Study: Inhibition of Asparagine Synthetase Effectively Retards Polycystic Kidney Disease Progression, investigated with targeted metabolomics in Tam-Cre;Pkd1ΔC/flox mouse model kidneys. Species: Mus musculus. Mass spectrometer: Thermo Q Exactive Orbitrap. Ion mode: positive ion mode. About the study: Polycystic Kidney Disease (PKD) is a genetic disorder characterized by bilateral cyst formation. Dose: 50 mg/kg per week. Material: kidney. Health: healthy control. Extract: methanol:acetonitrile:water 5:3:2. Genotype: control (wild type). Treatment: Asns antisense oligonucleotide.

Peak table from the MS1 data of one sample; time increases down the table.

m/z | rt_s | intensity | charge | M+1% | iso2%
204.585 | 36 | 1.6e5 | - | - | -
110.542 | 36 | 1.6e5 | - | - | -
114.061 | 36 | 1.6e5 | - | - | -
295.150 | 36 | 1.5e5 | - | - | -
84.960 | 36 | 1.4e5 | - | - | -
159.113 | 36 | 1.4e5 | - | - | -
276.155 | 36 | 1.4e5 | - | - | -
194.124 | 36 | 1.4e5 | - | - | -
234.145 | 36 | 1.3e5 | - | - | -
314.104 | 36 | 1.1e5 | - | - | -
215.088 | 36 | 1.1e6 | - | - | -
146.081 | 36 | 5.8e5 | - | - | -
126.103 | 36 | 5.8e5 | - | - | -
99.531 | 36 | 4.2e5 | - | - | -
257.977 | 36 | 2.3e5 | - | - | -
129.102 | 36 | 2.0e5 | - | - | -
201.072 | 36 | 2.0e5 | - | - | -
241.129 | 36 | 1.8e5 | - | - | -
72.081 | 36 | 1.8e5 | - | - | -
163.084 | 36 | 1.7e5 | - | - | -
104.542 | 36 | 1.2e5 | - | - | -
279.155 | 36 | 1.1e5 | - | - | -
237.070 | 36 | 6.7e5 | - | - | -
305.057 | 36 | 5.8e5 | - | - | -
373.044 | 36 | 3.5e5 | - | - | -
231.065 | 36 | 1.5e5 | - | - | -
204.957 | 37 | 1.4e6 | 1 | 13 | 13
340.932 | 37 | 1.2e6 | - | - | -
161.128 | 37 | 6.5e5 | - | - | -
288.918 | 37 | 4.5e5 | - | - | -
331.148 | 37 | 4.1e5 | - | - | -
155.079 | 37 | 3.5e5 | - | - | -
441.032 | 37 | 2.8e5 | - | - | -
89.108 | 37 | 1.3e5 | - | - | -
408.919 | 37 | 1.0e6 | 1 | 14 | -
476.907 | 37 | 7.5e5 | 1 | 17 | -
544.894 | 37 | 6.1e5 | - | - | -
220.935 | 37 | 4.6e5 | - | - | -
612.882 | 37 | 4.6e5 | - | - | -
298.187 | 37 | 4.1e5 | - | - | -
